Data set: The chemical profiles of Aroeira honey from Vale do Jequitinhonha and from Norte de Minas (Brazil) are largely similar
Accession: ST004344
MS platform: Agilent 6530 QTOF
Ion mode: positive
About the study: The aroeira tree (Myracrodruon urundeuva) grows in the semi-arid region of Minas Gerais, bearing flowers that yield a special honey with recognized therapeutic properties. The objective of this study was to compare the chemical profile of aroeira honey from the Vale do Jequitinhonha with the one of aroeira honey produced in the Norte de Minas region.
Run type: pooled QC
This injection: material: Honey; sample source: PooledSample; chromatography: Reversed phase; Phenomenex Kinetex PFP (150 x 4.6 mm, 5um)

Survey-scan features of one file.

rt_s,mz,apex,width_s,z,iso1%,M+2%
202,140.107,2.2e3,3,-,-,-
202,144.067,1.7e3,4,-,-,-
202,436.193,1.6e3,3,-,-,-
202,160.132,1.5e3,4,-,-,-
202,382.146,1.4e3,12,-,-,-
202,143.019,1.4e3,13,-,-,-
202,318.156,1.2e3,4,-,-,-
202,499.098,1.1e3,2,-,-,-
202,432.151,1.1e3,2,-,-,-
202,182.082,4.3e3,3,-,-,-
202,114.056,4.3e3,3,-,-,-
202,393.136,4.3e3,3,1,24,-
202,274.131,4.2e3,2,-,-,-
202,378.177,3.9e3,3,-,-,-
202,192.066,3.6e3,3,-,-,-
202,142.050,3.5e3,3,-,-,-
202,200.129,3.4e3,4,-,-,-
202,465.121,3.3e3,4,1,21,-
202,344.137,2.7e3,3,-,-,-
202,460.148,2.7e3,4,-,-,-
202,154.050,2.7e3,2,-,-,-
202,451.143,2.7e3,4,-,-,-
202,276.091,2.5e3,4,-,-,-
202,333.116,2.4e3,4,-,-,-
202,290.162,2.3e3,5,-,-,-
202,324.153,2.0e3,4,-,-,-
202,282.121,2.0e3,2,-,-,-
202,330.055,2.0e3,3,-,-,-
202,510.113,1.9e3,3,-,-,-
202,392.193,1.7e3,3,-,-,-
202,421.128,1.7e3,3,-,-,-
202,405.130,1.6e3,3,-,-,-
202,286.093,1.6e3,4,-,-,-
202,270.095,1.5e3,5,-,-,-
202,390.139,1.5e3,3,-,-,-
202,135.068,1.4e3,2,-,-,-
202,319.101,1.4e3,7,-,-,-
202,348.166,1.4e3,5,-,-,-
202,332.136,1.3e3,4,-,-,-
202,123.044,1.3e3,7,-,-,-
202,436.143,1.2e3,3,-,-,-
202,168.065,1.2e3,4,-,-,-
202,540.228,1.2e3,4,-,-,-
202,472.142,1.1e3,2,-,-,-
203,331.099,4.8e3,4,1,13,-
203,361.111,4.7e3,8,1,23,-
203,231.085,2.7e3,4,-,-,-
203,152.072,2.2e3,4,-,-,-
203,210.078,1.9e3,4,-,-,-
203,358.149,1.8e3,3,-,-,-
203,196.098,1.7e3,3,-,-,-
203,398.156,1.6e3,3,-,-,-
203,180.067,1.6e3,4,-,-,-
203,158.155,1.9e3,3,-,-,-
203,247.079,1.8e3,3,-,-,-
204,102.128,1.7e3,9,-,-,-
204,146.082,1.2e3,5,-,-,-
204,345.059,3.0e3,3,-,-,-
204,109.944,2.1e3,5,-,-,-
205,122.096,2.6e3,4,-,-,-
205,240.943,2.8e3,73,-,-,-
206,232.133,3.5e3,109,-,-,-
206,107.050,1.2e3,7,-,-,-
206,116.071,4.6e3,6,-,-,-
206,134.061,1.9e3,7,-,-,-
206,441.297,1.4e3,32,-,-,-
207,169.009,1.3e3,11,-,-,-
208,219.048,1.5e3,9,-,-,-
208,415.077,1.1e3,5,-,-,-
209,144.981,1.3e3,9,-,-,-
209,126.971,1.1e3,5,-,-,-
209,234.149,1.5e3,8,-,-,-
210,237.152,1.0e3,17,-,-,-
211,441.802,1.2e3,20,-,-,-
211,141.002,1.2e3,14,-,-,-
212,414.274,1.8e3,5,-,-,-
212,122.967,1.6e3,8,-,-,-
212,353.303,1.5e3,6,-,-,-
213,122.097,2.4e3,4,-,-,-
213,140.958,1.8e3,21,-,-,-
213,125.930,1.3e3,2,-,-,-
213,124.993,1.0e3,5,-,-,-
214,110.009,1.9e3,9,-,-,-
214,142.908,1.4e3,8,-,-,-
215,116.934,1.3e3,9,-,-,-
216,174.991,1.5e3,6,-,-,-
216,110.068,1.5e3,9,-,-,-
216,141.959,1.1e3,13,-,-,-
216,270.968,1.1e3,6,-,-,-
216,144.066,1.0e3,6,-,-,-
216,391.285,2.5e3,21,-,-,-
216,303.145,1.1e3,6,-,-,-
217,241.027,1.3e3,12,-,-,-
217,136.062,1.3e3,16,-,-,-
217,226.071,1.2e3,6,-,-,-
218,105.034,1.6e3,3,-,-,-
218,216.124,1.8e3,14,-,-,-
219,125.024,1.2e3,10,-,-,-
219,256.082,2.0e3,9,-,-,-
219,204.056,1.7e3,16,-,-,-
219,102.945,1.1e3,8,-,-,-
220,134.061,1.2e3,6,-,-,-
220,137.046,3.3e3,10,-,-,-
220,112.956,1.5e3,25,-,-,-
221,122.097,3.3e3,4,-,-,-
221,109.944,1.5e3,4,-,-,-
221,138.054,1.3e3,10,-,-,-
221,109.101,1.1e3,6,-,-,-
222,135.081,1.2e3,5,-,-,-
222,297.242,2.5e3,9,1,26,-
222,273.187,1.5e3,6,-,-,-
223,329.173,2.5e3,9,-,-,-
223,419.316,1.1e3,18,-,-,-
224,140.959,1.9e3,9,-,-,-
224,167.034,1.8e3,42,-,-,-
224,128.072,1.5e3,15,-,-,-
224,179.069,1.4e3,14,-,-,-
224,392.290,1.0e3,11,-,-,-
224,141.960,1.2e3,7,-,-,-
225,419.318,1.2e3,13,-,-,-
225,123.045,1.0e3,4,-,-,-
225,149.060,1.9e3,5,-,-,-
226,271.263,1.0e3,6,-,-,-
227,276.144,1.1e3,12,-,-,-
228,325.272,1.1e3,25,-,-,-
228,116.072,2.0e3,10,-,-,-
229,141.956,1.1e3,3,-,-,-
229,347.097,1.5e3,11,-,-,-
230,244.942,1.8e3,30,-,-,-
230,219.049,1.3e3,18,-,-,-
230,180.976,1.1e3,18,-,-,-
231,124.039,1.2e3,17,-,-,-
231,122.096,3.1e3,3,-,-,-
231,109.944,2.5e3,3,-,-,-
232,122.967,1.9e3,7,-,-,-
232,152.071,1.7e3,10,-,-,-
232,125.929,1.4e3,5,-,-,-
232,261.043,1.0e3,4,-,-,-
232,113.035,3.1e3,9,-,-,-
232,122.058,1.3e3,6,-,-,-
233,151.030,1.5e3,19,-,-,-
233,129.058,1.3e3,7,-,-,-
233,257.246,1.1e3,6,-,-,-
233,179.070,1.1e3,31,-,-,-
234,414.271,2.4e3,89,-,-,-
235,353.304,1.5e3,23,-,-,-
235,136.064,1.2e3,5,-,-,-
235,216.980,1.2e3,7,-,-,-
235,130.051,4.5e3,9,-,-,-
235,167.032,1.5e3,6,-,-,-
235,273.186,1.4e3,18,-,-,-
236,116.932,1.6e3,8,-,-,-
237,137.046,4.0e3,6,-,-,-
237,100.957,1.4e3,25,-,-,-
239,198.933,1.1e3,7,-,-,-
240,121.029,3.2e3,15,-,-,-
240,109.944,3.0e3,2,-,-,-
240,106.973,1.1e3,5,-,-,-
240,122.097,3.0e3,3,-,-,-
240,109.101,1.2e3,5,-,-,-
240,394.301,1.2e3,9,-,-,-
240,124.961,1.1e3,13,-,-,-
240,303.148,1.0e3,9,-,-,-
241,279.160,2.0e3,29,-,-,-
242,391.285,3.5e3,127,-,-,-
242,180.975,1.2e3,7,-,-,-
243,102.128,1.5e3,10,-,-,-
243,145.049,1.2e3,3,-,-,-
243,407.117,2.2e3,8,-,-,-
245,128.071,1.6e3,12,-,-,-
245,392.290,1.2e3,10,-,-,-
245,112.957,1.6e3,7,-,-,-
246,100.933,2.2e3,27,-,-,-
246,441.804,1.0e3,10,-,-,-
246,276.144,1.6e3,10,-,-,-
246,174.992,1.6e3,35,-,-,-
248,113.035,4.1e3,7,-,-,-
248,158.997,1.4e3,15,-,-,-
249,244.944,1.7e3,11,-,-,-
249,393.298,2.8e3,64,-,-,-
249,142.906,1.4e3,37,-,-,-
249,174.995,1.1e3,4,-,-,-
250,157.008,1.5e3,9,-,-,-
250,137.965,1.4e3,31,-,-,-
250,353.307,1.3e3,5,-,-,-
250,329.089,1.0e3,4,-,-,-
250,122.097,2.5e3,4,-,-,-
250,109.944,2.2e3,3,-,-,-
250,107.067,1.5e3,5,-,-,-
250,125.928,1.4e3,4,-,-,-
251,121.029,3.6e3,6,-,-,-
251,315.158,2.1e3,7,-,-,-
251,204.059,1.3e3,4,-,-,-
251,140.986,1.2e3,17,-,-,-
251,216.124,1.1e3,12,-,-,-
251,180.976,1.3e3,2,-,-,-
252,392.288,1.1e3,11,-,-,-
252,156.981,3.6e3,9,-,-,-
252,138.965,2.9e3,37,-,-,-
252,361.117,1.1e3,6,-,-,-
253,275.111,4.3e3,11,-,-,-
253,113.964,2.5e3,29,-,-,-
253,271.265,1.1e3,12,-,-,-
253,111.010,1.0e3,2,-,-,-
254,337.045,1.8e3,11,-,-,-
255,129.055,1.5e3,31,-,-,-
255,204.056,1.1e3,8,-,-,-
256,141.003,1.3e3,6,-,-,-
256,119.035,1.1e3,7,-,-,-
257,174.991,1.3e3,43,-,-,-
257,315.157,1.3e3,10,-,-,-
258,441.802,1.3e3,54,2,48,-
258,122.097,2.4e3,3,-,-,-
258,109.944,1.7e3,3,-,-,-
258,122.966,1.7e3,6,-,-,-
258,207.031,1.3e3,8,-,-,-
258,156.924,1.2e3,5,-,-,-
259,152.904,2.9e3,9,-,-,-
259,240.941,2.2e3,9,-,-,-
259,115.931,1.1e3,5,-,-,-
259,126.968,1.1e3,14,-,-,-
261,118.920,4.9e3,188,-,-,-
261,244.942,1.7e3,9,-,-,-
261,166.959,1.6e3,27,-,-,-
261,110.009,1.6e3,8,-,-,-
261,250.087,1.0e3,9,-,-,-
263,193.931,1.2e3,7,-,-,-
263,419.317,1.2e3,46,-,-,-
263,141.002,1.1e3,4,-,-,-
263,241.944,2.1e3,53,-,-,-
264,273.096,2.4e3,9,-,-,-
264,140.957,1.8e3,54,-,-,-
264,149.062,1.6e3,8,-,-,-
264,273.183,1.1e3,7,-,-,-
264,342.152,1.1e3,6,-,-,-
265,140.961,1.8e3,3,-,-,-
265,114.969,1.0e3,7,-,-,-
266,219.049,1.6e3,16,-,-,-
266,265.022,1.6e3,7,-,-,-
266,141.959,1.6e3,22,-,-,-
267,126.055,1.2e3,9,-,-,-
268,109.944,2.6e3,3,-,-,-
268,329.174,2.0e3,13,1,25,-
268,371.315,1.1e3,23,-,-,-
268,122.097,2.6e3,4,-,-,-
269,132.102,2.2e3,12,-,-,-
271,126.949,1.3e3,42,-,-,-
271,127.073,1.5e3,7,-,-,-
273,122.055,1.4e3,31,-,-,-
273,175.920,1.4e3,9,-,-,-
274,382.149,1.1e3,9,-,-,-
275,141.004,1.4e3,7,-,-,-
275,258.133,1.4e3,5,-,-,-
276,193.930,1.2e3,4,-,-,-
277,353.303,1.1e3,26,-,-,-
277,244.942,1.7e3,33,-,-,-
277,254.997,1.3e3,17,-,-,-
278,119.036,1.3e3,7,-,-,-
278,140.988,1.1e3,4,-,-,-
278,104.010,1.0e3,15,-,-,-
279,258.136,2.5e3,7,-,-,-
279,122.966,1.2e3,9,-,-,-
280,149.061,1.9e3,4,-,-,-
280,315.158,1.4e3,6,-,-,-
281,109.945,1.7e3,3,-,-,-
281,175.919,1.3e3,3,-,-,-
281,297.241,1.8e3,13,-,-,-
281,137.965,1.2e3,10,-,-,-
282,234.148,1.2e3,22,-,-,-
282,298.133,1.2e3,7,-,-,-
283,140.957,2.2e3,24,-,-,-
283,152.982,1.5e3,4,-,-,-
284,219.047,1.0e3,10,-,-,-
284,316.138,1.5e3,9,-,-,-
285,342.157,1.1e3,16,-,-,-
285,326.175,3.1e3,6,-,-,-
285,166.959,1.5e3,52,-,-,-
285,278.150,1.3e3,24,-,-,-
286,308.114,4.4e3,25,-,-,-
286,328.130,2.5e3,23,-,-,-
287,276.200,2.0e3,8,-,-,-
287,141.958,1.3e3,17,-,-,-
288,128.049,1.1e3,10,-,-,-
289,144.102,1.7e3,20,-,-,-
289,219.076,1.2e3,11,-,-,-
289,122.066,1.1e3,3,-,-,-
289,280.119,3.3e3,18,-,-,-
289,126.968,1.1e3,22,-,-,-
290,157.007,1.2e3,8,-,-,-
290,298.130,1.6e3,18,-,-,-
290,309.121,1.1e3,7,-,-,-
291,122.968,1.8e3,12,-,-,-
291,122.097,2.4e3,4,-,-,-
291,128.072,2.2e3,9,-,-,-
291,152.984,1.3e3,7,-,-,-
292,142.124,1.2e3,9,-,-,-
292,297.240,1.2e3,7,-,-,-
293,116.931,1.6e3,12,-,-,-
293,279.163,1.6e3,5,-,-,-
293,144.103,1.4e3,16,-,-,-
293,346.141,1.1e3,25,-,-,-
294,132.103,4.4e3,9,-,-,-
294,366.116,3.4e3,23,-,-,-
294,105.034,1.0e3,11,-,-,-
295,170.995,1.3e3,18,-,-,-
296,109.065,1.9e3,10,-,-,-
296,278.148,1.3e3,5,-,-,-
296,347.100,1.2e3,7,-,-,-
296,105.045,1.0e3,8,-,-,-
297,216.123,1.4e3,15,-,-,-
297,122.066,1.1e3,6,-,-,-
297,135.043,1.0e3,13,-,-,-
297,107.070,1.0e3,5,-,-,-
297,137.060,4.0e3,10,-,-,-
297,122.097,2.4e3,4,-,-,-
297,109.944,2.1e3,2,-,-,-
297,167.034,1.6e3,22,-,-,-
297,234.151,1.2e3,4,-,-,-
298,107.050,3.7e3,10,-,-,-
298,118.066,3.5e3,8,-,-,-
298,220.029,1.8e3,9,-,-,-
299,241.945,2.0e3,29,-,-,-
299,204.059,1.4e3,6,-,-,-
299,138.060,1.4e3,3,-,-,-
300,282.135,3.4e3,33,-,-,-
300,110.071,1.7e3,9,-,-,-
300,226.045,1.5e3,8,-,-,-
300,204.065,1.2e3,4,-,-,-
300,316.997,1.1e3,5,-,-,-
300,309.120,1.1e3,12,-,-,-
300,300.145,2.6e3,27,-,-,-
300,103.055,2.2e3,8,-,-,-
301,275.111,4.0e3,12,-,-,-
301,273.095,2.8e3,10,-,-,-
301,232.153,2.2e3,2,-,-,-
301,122.025,2.1e3,6,-,-,-
302,122.055,1.3e3,7,-,-,-
302,339.129,1.7e3,5,-,-,-
303,149.059,1.9e3,6,-,-,-
303,122.097,2.6e3,4,-,-,-
303,316.993,1.1e3,9,-,-,-
303,254.992,1.1e3,5,-,-,-
304,229.156,4.2e3,43,-,-,-
304,315.156,1.8e3,11,-,-,-
304,273.184,1.2e3,3,-,-,-
304,488.178,1.1e3,18,-,-,-
304,259.138,1.1e3,12,-,-,-
304,353.306,1.0e3,15,-,-,-
305,109.102,1.2e3,6,-,-,-
305,316.137,2.1e3,20,-,-,-
306,248.150,2.9e3,19,1,25,-
306,161.062,2.6e3,43,-,-,-
306,342.157,1.1e3,8,-,-,-
307,244.942,1.7e3,10,-,-,-
307,152.981,1.6e3,5,-,-,-
307,154.975,1.2e3,9,-,-,-
308,194.082,1.2e3,12,-,-,-
308,129.057,1.1e3,8,-,-,-
308,143.034,2.4e3,24,-,-,-
308,141.002,1.2e3,31,-,-,-
309,120.954,2.1e3,5,-,-,-
309,278.150,1.9e3,9,-,-,-
309,140.955,1.5e3,6,-,-,-
309,273.186,1.4e3,15,-,-,-
310,126.967,1.1e3,15,-,-,-
310,193.931,1.4e3,11,-,-,-
311,232.135,3.0e3,13,-,-,-
311,134.893,1.7e3,49,-,-,-
311,124.040,1.3e3,9,-,-,-
311,189.066,1.3e3,4,-,-,-
311,122.097,2.6e3,4,-,-,-
311,122.965,2.2e3,5,-,-,-
312,119.087,1.2e3,4,-,-,-
312,151.028,1.1e3,3,-,-,-
312,279.157,1.5e3,6,1,30,-
312,303.147,1.1e3,13,-,-,-
313,133.928,2.1e3,44,-,-,-
313,149.059,2.0e3,5,-,-,-
313,506.188,3.7e3,13,1,26,-
313,279.160,2.4e3,61,1,18,-
314,141.957,1.3e3,11,-,-,-
314,125.023,1.1e3,30,-,-,-
314,240.943,2.7e3,213,-,-,-
314,129.054,1.1e3,6,-,-,-
314,145.049,1.1e3,7,-,-,-
315,278.153,1.5e3,3,-,-,-
315,286.095,1.1e3,5,-,-,-
315,150.092,2.1e3,8,-,-,-
315,315.157,1.6e3,17,-,-,-
315,203.081,1.4e3,9,-,-,-
316,287.111,2.4e3,17,1,22,-
316,133.929,1.8e3,8,-,-,-
316,296.114,1.5e3,7,-,-,-
316,179.072,1.3e3,16,-,-,-
316,241.156,3.0e3,20,-,-,-
316,175.087,1.6e3,6,-,-,-
316,250.088,1.1e3,13,-,-,-
317,132.045,1.3e3,5,-,-,-
318,140.958,1.8e3,18,-,-,-
318,353.306,1.1e3,6,-,-,-
